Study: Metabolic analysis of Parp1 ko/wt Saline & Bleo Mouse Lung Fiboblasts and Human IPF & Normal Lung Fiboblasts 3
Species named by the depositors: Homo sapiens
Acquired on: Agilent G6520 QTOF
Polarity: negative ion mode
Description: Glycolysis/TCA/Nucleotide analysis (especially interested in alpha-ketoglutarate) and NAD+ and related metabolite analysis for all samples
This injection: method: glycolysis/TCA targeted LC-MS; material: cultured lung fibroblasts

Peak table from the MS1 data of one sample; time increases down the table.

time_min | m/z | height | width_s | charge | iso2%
19.07 | 114.926 | 6.9e2 | 12 | - | -
19.07 | 233.923 | 6.7e2 | 20 | - | -
19.09 | 288.909 | 1.1e3 | 35 | - | -
19.10 | 312.971 | 1.0e3 | 17 | - | -
19.10 | 180.838 | 6.2e2 | 15 | - | -
19.12 | 261.059 | 1.5e3 | 18 | - | -
19.12 | 192.957 | 1.3e3 | 26 | - | -
19.12 | 116.967 | 9.4e2 | 6 | - | -
19.12 | 168.911 | 7.0e2 | 15 | - | -
19.14 | 470.252 | 6.5e2 | 33 | - | -
19.15 | 253.214 | 5.8e2 | 16 | - | -
19.17 | 136.862 | 1.3e3 | 19 | - | -
19.17 | 285.102 | 8.2e2 | 17 | - | -
19.19 | 156.941 | 7.0e2 | 24 | - | -
19.19 | 130.088 | 6.0e2 | 18 | - | -
19.19 | 330.914 | 5.9e2 | 13 | - | -
19.19 | 171.140 | 5.9e2 | 7 | - | -
19.20 | 288.913 | 8.3e2 | 6 | - | -
19.20 | 346.056 | 8.1e2 | 13 | - | -
19.22 | 192.902 | 7.4e2 | 25 | - | -
19.22 | 305.026 | 6.9e2 | 11 | - | -
19.24 | 346.052 | 7.2e2 | 19 | - | -
19.24 | 227.201 | 6.2e2 | 41 | - | -
19.25 | 300.015 | 8.9e2 | 18 | - | -
19.25 | 230.913 | 6.9e2 | 38 | - | -
19.30 | 199.044 | 1.3e3 | 16 | - | -
19.30 | 87.008 | 1.0e3 | 13 | - | -
19.30 | 411.077 | 9.9e2 | 19 | - | -
19.32 | 90.019 | 7.8e2 | 12 | - | -
19.32 | 620.018 | 7.5e2 | 22 | - | -
19.32 | 89.042 | 6.2e2 | 19 | - | -
19.34 | 272.001 | 1.5e3 | 15 | - | -
19.34 | 192.955 | 1.2e3 | 25 | - | -
19.34 | 293.993 | 9.0e2 | 8 | - | -
19.34 | 234.995 | 7.0e2 | 8 | - | -
19.35 | 284.266 | 8.7e2 | 20 | - | -
19.37 | 293.996 | 1.3e3 | 17 | - | -
19.37 | 958.248 | 8.3e2 | 10 | - | -
19.37 | 417.094 | 8.0e2 | 18 | - | -
19.37 | 305.021 | 7.6e2 | 7 | - | -
19.37 | 882.020 | 6.9e2 | 83 | - | -
19.37 | 308.927 | 6.3e2 | 6 | - | -
19.39 | 134.036 | 1.6e3 | 14 | - | -
19.39 | 302.913 | 6.2e2 | 10 | - | -
19.40 | 179.028 | 1.5e3 | 18 | - | -
19.40 | 147.030 | 1.3e3 | 17 | - | -
19.40 | 272.998 | 9.6e2 | 7 | - | -
19.40 | 152.045 | 6.7e2 | 14 | - | -
19.40 | 425.088 | 6.0e2 | 26 | - | -
19.42 | 154.997 | 8.8e2 | 10 | - | -
19.44 | 196.036 | 1.5e3 | 9 | - | -
19.44 | 299.004 | 8.2e2 | 22 | - | -
19.44 | 601.006 | 7.8e2 | 20 | - | -
19.44 | 285.101 | 7.2e2 | 14 | - | -
19.44 | 295.991 | 5.9e2 | 23 | - | -
19.49 | 115.075 | 8.5e2 | 38 | - | -
19.50 | 402.996 | 1.5e3 | 22 | - | -
19.52 | 176.044 | 9.0e2 | 46 | - | -
19.52 | 136.889 | 6.0e2 | 7 | - | -
19.54 | 206.966 | 1.3e3 | 17 | - | -
19.54 | 654.937 | 1.1e3 | 18 | - | -
19.54 | 136.859 | 8.5e2 | 14 | - | -
19.54 | 299.005 | 7.8e2 | 11 | - | -
19.54 | 323.021 | 6.9e2 | 9 | - | -
19.54 | 192.900 | 6.3e2 | 11 | - | -
19.55 | 85.029 | 8.5e2 | 27 | - | -
19.55 | 113.021 | 6.2e2 | 10 | - | -
19.57 | 223.020 | 7.6e2 | 17 | - | -
19.57 | 856.972 | 7.2e2 | 14 | - | -
19.60 | 638.963 | 7.6e2 | 19 | - | -
19.62 | 116.968 | 1.3e3 | 65 | - | -
19.62 | 229.010 | 1.1e3 | 60 | - | -
19.62 | 308.976 | 6.3e2 | 16 | - | -
19.62 | 253.216 | 6.0e2 | 44 | - | -
19.62 | 129.091 | 5.8e2 | 11 | - | -
19.64 | 192.959 | 1.3e3 | 6 | - | -
19.64 | 285.099 | 1.1e3 | 41 | - | -
19.65 | 685.197 | 1.3e3 | 16 | - | -
19.65 | 284.269 | 8.0e2 | 9 | - | -
19.65 | 346.055 | 7.2e2 | 16 | - | -
19.65 | 136.888 | 6.0e2 | 11 | - | -
19.67 | 246.891 | 1.2e3 | 11 | - | -
19.67 | 192.904 | 7.8e2 | 13 | - | -
19.67 | 168.987 | 5.9e2 | 12 | - | -
19.69 | 132.937 | 1.7e3 | 240 | - | -
19.69 | 156.989 | 1.6e3 | 213 | - | -
19.69 | 176.984 | 1.0e3 | 89 | - | -
19.72 | 470.256 | 7.7e2 | 18 | - | -
19.72 | 305.020 | 7.1e2 | 16 | - | -
19.72 | 168.992 | 6.4e2 | 7 | - | -
19.72 | 188.900 | 6.2e2 | 18 | - | -
19.74 | 330.913 | 7.1e2 | 21 | - | -
19.74 | 92.927 | 6.6e2 | 38 | - | -
19.75 | 258.920 | 1.5e3 | 47 | - | -
19.75 | 152.940 | 7.2e2 | 11 | - | -
19.75 | 259.021 | 6.4e2 | 16 | - | -
19.77 | 174.987 | 7.8e2 | 7 | - | -
19.77 | 150.945 | 6.6e2 | 13 | - | -
19.79 | 439.965 | 9.4e2 | 16 | - | -
19.80 | 248.882 | 7.4e2 | 21 | - | -
19.80 | 250.976 | 5.8e2 | 22 | - | -
19.85 | 288.907 | 1.4e3 | 26 | - | -
19.85 | 1080.003 | 6.2e2 | 16 | - | -
19.85 | 235.178 | 5.8e2 | 83 | - | -
19.87 | 246.885 | 1.0e3 | 6 | - | -
19.87 | 270.934 | 9.5e2 | 26 | - | -
19.87 | 152.938 | 8.0e2 | 124 | - | -
19.87 | 325.017 | 7.1e2 | 26 | - | -
19.89 | 234.922 | 8.3e2 | 35 | - | -
19.89 | 166.973 | 7.2e2 | 11 | - | -
19.89 | 989.011 | 6.9e2 | 16 | - | -
19.89 | 339.029 | 5.9e2 | 28 | - | -
19.90 | 173.957 | 1.5e3 | 112 | - | -
19.90 | 984.011 | 1.0e3 | 15 | - | -
19.92 | 330.910 | 9.5e2 | 8 | - | -
19.92 | 110.899 | 6.2e2 | 30 | - | -
19.95 | 1063.020 | 8.5e2 | 111 | - | -
19.97 | 306.078 | 1.5e3 | 7 | - | -
19.97 | 246.891 | 1.2e3 | 6 | - | -
19.99 | 92.927 | 6.5e2 | 39 | - | -
20.02 | 156.941 | 7.4e2 | 28 | - | -
20.04 | 288.909 | 1.1e3 | 15 | - | -
20.05 | 143.106 | 7.5e2 | 21 | - | -
20.05 | 142.021 | 6.1e2 | 15 | - | -
20.05 | 136.890 | 6.0e2 | 20 | - | -
20.05 | 882.028 | 5.8e2 | 5 | - | -
20.07 | 115.075 | 1.1e3 | 13 | - | -
20.07 | 274.050 | 8.0e2 | 59 | - | -
20.07 | 868.003 | 6.9e2 | 6 | - | -
20.07 | 171.099 | 6.4e2 | 8 | - | -
20.07 | 909.054 | 6.3e2 | 90 | - | -
20.10 | 171.137 | 9.7e2 | 25 | - | -
20.10 | 1080.010 | 7.0e2 | 70 | - | -
20.10 | 1007.987 | 6.2e2 | 17 | - | -
20.10 | 174.987 | 6.1e2 | 7 | - | -
20.12 | 424.973 | 9.2e2 | 16 | - | -
20.12 | 503.995 | 7.9e2 | 19 | - | -
20.12 | 323.023 | 7.4e2 | 15 | - | -
20.12 | 514.881 | 6.7e2 | 11 | - | -
20.14 | 256.236 | 1.5e3 | 120 | - | -
20.14 | 857.973 | 1.2e3 | 85 | - | -
20.14 | 501.941 | 1.0e3 | 16 | - | -
20.14 | 440.036 | 9.8e2 | 16 | - | -
20.14 | 325.015 | 7.2e2 | 31 | - | -
20.15 | 499.952 | 1.6e3 | 14 | - | -
20.15 | 521.935 | 1.1e3 | 18 | - | -
20.15 | 501.948 | 1.1e3 | 10 | - | -
20.17 | 346.054 | 1.3e3 | 20 | - | -
20.17 | 478.991 | 8.9e2 | 20 | - | -
20.17 | 241.216 | 8.6e2 | 41 | - | -
20.17 | 193.053 | 7.6e2 | 46 | - | -
20.19 | 94.980 | 1.2e3 | 33 | - | -
20.20 | 441.127 | 1.3e3 | 13 | - | -
20.22 | 176.043 | 8.2e2 | 38 | - | -
20.22 | 299.004 | 8.0e2 | 62 | - | -
20.24 | 192.956 | 1.5e3 | 171 | - | -
20.24 | 284.267 | 9.3e2 | 51 | - | -
20.24 | 287.910 | 5.9e2 | 37 | - | -
20.25 | 983.999 | 1.3e3 | 22 | - | -
20.25 | 194.906 | 7.4e2 | 7 | - | -
20.25 | 270.880 | 6.8e2 | 29 | - | -
20.25 | 433.296 | 6.3e2 | 31 | - | -
20.27 | 581.956 | 7.8e2 | 42 | - | -
20.27 | 192.903 | 7.3e2 | 6 | - | -
20.30 | 270.931 | 9.0e2 | 13 | - | -
20.30 | 130.087 | 7.7e2 | 32 | - | -
20.30 | 219.560 | 7.0e2 | 7 | - | -
20.32 | 487.285 | 1.1e3 | 58 | - | -
20.32 | 209.934 | 8.7e2 | 6 | - | -
20.32 | 171.101 | 7.1e2 | 24 | - | -
20.34 | 197.040 | 1.6e3 | 39 | - | -
20.34 | 1005.970 | 1.1e3 | 49 | - | -
20.34 | 330.915 | 7.8e2 | 31 | - | -
20.35 | 234.920 | 8.2e2 | 15 | - | -
20.35 | 856.979 | 7.3e2 | 93 | - | -
20.35 | 248.041 | 6.8e2 | 16 | - | -
20.35 | 108.901 | 5.9e2 | 93 | - | -
20.37 | 132.867 | 8.1e2 | 28 | - | -
20.37 | 227.201 | 6.4e2 | 19 | - | -
20.37 | 310.898 | 6.3e2 | 16 | - | -
20.39 | 470.254 | 6.6e2 | 45 | - | -
20.40 | 984.010 | 1.2e3 | 9 | - | -
20.40 | 1008.002 | 7.0e2 | 64 | - | -
20.42 | 143.105 | 8.1e2 | 32 | - | -
20.44 | 248.885 | 8.4e2 | 41 | - | -
20.44 | 168.911 | 8.3e2 | 70 | - | -
20.44 | 130.085 | 5.8e2 | 8 | - | -
20.45 | 978.967 | 6.4e2 | 9 | - | -
20.47 | 281.247 | 8.4e2 | 36 | - | -
20.47 | 176.046 | 8.3e2 | 10 | - | -
20.49 | 230.915 | 6.4e2 | 33 | - | -
20.50 | 258.921 | 1.5e3 | 7 | - | -
20.50 | 174.988 | 7.1e2 | 10 | - | -
20.52 | 116.969 | 8.6e2 | 24 | - | -
20.54 | 984.000 | 1.2e3 | 10 | - | -
20.54 | 270.935 | 8.1e2 | 12 | - | -
20.57 | 134.893 | 1.2e3 | 25 | - | -
20.57 | 406.954 | 1.1e3 | 14 | - | -
20.57 | 171.137 | 8.8e2 | 27 | - | -
20.59 | 452.874 | 8.3e2 | 18 | - | -
